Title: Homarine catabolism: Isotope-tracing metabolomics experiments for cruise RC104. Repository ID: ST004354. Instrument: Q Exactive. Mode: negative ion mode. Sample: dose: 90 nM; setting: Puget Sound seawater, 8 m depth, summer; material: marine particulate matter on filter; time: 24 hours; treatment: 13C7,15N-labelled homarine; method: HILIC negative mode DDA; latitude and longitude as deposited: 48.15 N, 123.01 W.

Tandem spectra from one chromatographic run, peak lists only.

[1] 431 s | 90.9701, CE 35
**+++, over 20%** 90.9702; 74.9896; 50.0024
**++, 5 to 20%** 59.9660; 64.0180; 75.9610
**+, up to 5%** 59.0126; 65.0133; 69.9515; 69.9135; 66.9786; 89.0013

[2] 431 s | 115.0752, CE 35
**+++, over 20%** 115.0754
**++, 5 to 20%** 71.0491; 73.0396; 71.0127; 59.0128; 97.9302; 72.9018; 63.0093
**+, up to 5%** 103.9972

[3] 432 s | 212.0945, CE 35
**+++, over 20%** 64.9691; 148.1123; 63.9613; 141.0006; 146.0966; 92.0494
**++, 5 to 20%** 136.0428; 156.0116
**+, up to 5%** 93.0333; 134.0269

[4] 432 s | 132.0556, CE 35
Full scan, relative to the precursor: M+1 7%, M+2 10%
**+++, over 20%** 91.0290; 132.0557; 67.0290; 105.0447; 81.0446
**++, 5 to 20%** 65.0134; 64.0181; 93.0001; 77.0134; 107.9572
**+, up to 5%** 76.9378; 104.0458; 50.0408

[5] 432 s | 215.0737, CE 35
**+++, over 20%** 215.0738; 66.9649
**++, 5 to 20%** 149.1158; 65.9571; 147.1000
**+, up to 5%** 144.0083; 143.9999; 142.9965; 93.0527; 92.0494; 138.0386; 159.0109; 158.0075; 139.0419; 114.9353; 171.0193; 151.1229; 61.9871; 172.0029

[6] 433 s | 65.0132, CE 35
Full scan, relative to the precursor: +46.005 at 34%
**+++, over 20%** 65.0133
**+, up to 5%** 64.0055; 64.9691

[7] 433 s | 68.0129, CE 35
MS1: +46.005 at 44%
**+++, over 20%** 68.0130; 50.0024
**+, up to 5%** 65.9974; 56.7045; 56.3256; 53.2272; 50.1488

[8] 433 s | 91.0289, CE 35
**+++, over 20%** 91.0290; 50.0024; 74.9896
**+, up to 5%** 64.0181; 75.9610; 59.9661; 59.0127; 64.0055; 65.0133

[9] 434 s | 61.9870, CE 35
**+++, over 20%** 61.9872; 61.9952

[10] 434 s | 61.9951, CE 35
**+++, over 20%** 61.9872; 61.9952

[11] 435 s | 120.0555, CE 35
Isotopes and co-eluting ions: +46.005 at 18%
**+++, over 20%** 120.0557
**+, up to 5%** 103.9191; 61.9871; 94.9920; 79.0289; 55.9840; 108.8501; 62.0249; 77.1062

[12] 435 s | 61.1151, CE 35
**+++, over 20%** 60.9919

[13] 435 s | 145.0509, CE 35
**+++, over 20%** 118.0400; 145.0512
**++, 5 to 20%** 77.0134; 65.0132; 64.0181; 134.9284; 70.0714
**+, up to 5%** 120.1030

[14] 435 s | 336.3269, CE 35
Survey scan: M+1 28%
**+++, over 20%** 336.3275
**++, 5 to 20%** 219.0533; 274.8812; 271.2928
**+, up to 5%** 201.9879; 251.2495; 306.1582

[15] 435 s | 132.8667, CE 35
**+++, over 20%** 132.8668
**++, 5 to 20%** 93.0001
**+, up to 5%** 65.0133; 106.0398; 91.0289; 82.0398; 74.9895; 72.8922; 115.0210

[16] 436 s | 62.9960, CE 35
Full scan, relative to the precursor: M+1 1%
**+++, over 20%** 62.9961

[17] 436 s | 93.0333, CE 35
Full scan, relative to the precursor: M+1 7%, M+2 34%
**+++, over 20%** 93.0334
**+, up to 5%** 65.0134; 73.0102; 65.9973; 65.0385; 74.9896; 66.0338; 66.0167; 76.0196; 69.9642; 76.9864

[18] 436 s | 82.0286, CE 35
**+++, over 20%** 82.0287
**++, 5 to 20%** 65.9974; 66.0087; 64.0181
**+, up to 5%** 66.0166; 72.8897; 63.0482; 55.9638; 64.0754

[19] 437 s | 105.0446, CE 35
**+++, over 20%** 105.0447; 64.0181
**++, 5 to 20%** 65.0133; 87.9241
**+, up to 5%** 59.9953; 78.0337; 70.9704; 72.8964

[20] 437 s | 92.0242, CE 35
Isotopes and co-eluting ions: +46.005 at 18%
**+++, over 20%** 65.0133; 92.0242
**++, 5 to 20%** 50.0025

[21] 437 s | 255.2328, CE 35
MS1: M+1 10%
**+++, over 20%** 255.2330
**+, up to 5%** 221.2471

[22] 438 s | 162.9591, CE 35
**+++, over 20%** 56.9946; 122.9665; 121.0509; 140.9772
**++, 5 to 20%** 61.9872; 162.9594; 136.0508; 82.0399; 121.0398
**+, up to 5%** 120.0557; 65.0134; 81.0446

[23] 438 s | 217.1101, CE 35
**+++, over 20%** 217.1086; 94.9797; 80.0284; 195.0185

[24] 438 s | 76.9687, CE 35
**+++, over 20%** 76.9689
**++, 5 to 20%** 59.9841
**+, up to 5%** 59.9661

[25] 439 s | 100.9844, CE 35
**+++, over 20%** 56.9946; 58.0287; 60.9919; 61.9871; 70.0432
**++, 5 to 20%** 92.1148

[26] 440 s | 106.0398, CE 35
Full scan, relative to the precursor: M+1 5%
**+++, over 20%** 106.0399
**++, 5 to 20%** 65.0133; 64.0181; 59.9953
**+, up to 5%** 103.9192; 79.0080; 100.9048

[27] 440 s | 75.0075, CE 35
**+++, over 20%** 75.0076
**++, 5 to 20%** 59.9662
**+, up to 5%** 63.8062; 72.9920; 70.0234; 68.8602; 68.8332; 70.0395

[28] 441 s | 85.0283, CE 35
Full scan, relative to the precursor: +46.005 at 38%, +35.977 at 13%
**+++, over 20%** 85.0283; 68.9551

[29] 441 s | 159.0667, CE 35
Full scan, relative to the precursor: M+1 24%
**+++, over 20%** 78.9177; 61.9872; 159.0666; 65.0133; 132.0558; 106.0399; 118.9409; 118.0399; 115.0751
**++, 5 to 20%** 136.9517; 93.0527; 119.0477; 90.0086; 97.0647; 91.0290; 74.9925; 90.9700; 97.0283; 144.0431; 85.0281; 57.0335
**+, up to 5%** 116.0244; 133.0511; 131.0355; 86.0236; 137.9424

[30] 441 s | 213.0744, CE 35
**+++, over 20%** 213.0780
**++, 5 to 20%** 64.9691; 149.1156; 63.9612; 147.0999
**+, up to 5%** 142.0042; 141.0006; 92.0494; 93.0528; 136.0428; 157.0153; 137.0464; 148.1123; 156.0116; 65.9684; 146.0967; 66.9649

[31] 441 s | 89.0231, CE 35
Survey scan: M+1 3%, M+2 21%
**+++, over 20%** 89.0232
**+, up to 5%** 71.0126; 87.0076; 56.9327; 59.9969

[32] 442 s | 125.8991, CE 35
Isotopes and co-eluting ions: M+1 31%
**+++, over 20%** 125.8988
**+, up to 5%** 123.6418; 76.9313; 69.0326

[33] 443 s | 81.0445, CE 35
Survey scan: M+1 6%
**+++, over 20%** 81.0446
**++, 5 to 20%** 65.0133; 64.0180
**+, up to 5%** 54.0052

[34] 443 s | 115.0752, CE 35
**+++, over 20%** 115.0753
**++, 5 to 20%** 71.0490; 73.0394; 71.0126; 59.0126; 67.0307
**+, up to 5%** 89.0129; 67.0407; 97.0393; 112.9162

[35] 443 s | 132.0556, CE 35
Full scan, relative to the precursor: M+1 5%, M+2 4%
**+++, over 20%** 91.0290; 132.0557; 67.0290; 105.0447; 81.0446
**++, 5 to 20%** 65.0133; 64.0181; 50.0024; 93.0002
**+, up to 5%** 77.0133; 67.9280; 118.0715; 73.0716

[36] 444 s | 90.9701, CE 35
**+++, over 20%** 90.9702; 74.9896; 50.0024
**++, 5 to 20%** 75.9611; 59.9661
**+, up to 5%** 64.0181; 65.0133; 73.0264; 73.0170; 69.8897

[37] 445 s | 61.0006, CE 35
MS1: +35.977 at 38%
**+++, over 20%** 60.9919

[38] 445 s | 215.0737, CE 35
**+++, over 20%** 215.0738; 66.9649
**++, 5 to 20%** 149.1156; 65.9570; 147.1000
**+, up to 5%** 144.0079; 144.0001; 142.9964; 93.0528; 138.0385; 92.0495; 159.0110; 158.0075; 139.0421; 171.0197; 93.0331; 61.9872

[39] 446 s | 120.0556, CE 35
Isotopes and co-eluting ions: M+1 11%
**+++, over 20%** 120.0557
**++, 5 to 20%** 61.9871
**+, up to 5%** 79.0290; 103.9190; 65.0133; 72.9495; 73.0512; 72.9528

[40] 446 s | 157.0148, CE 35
**+++, over 20%** 90.9701; 157.0153; 93.0527; 130.0400
**++, 5 to 20%** 92.0494; 65.0133; 115.0291; 79.9800
**+, up to 5%** 78.9721
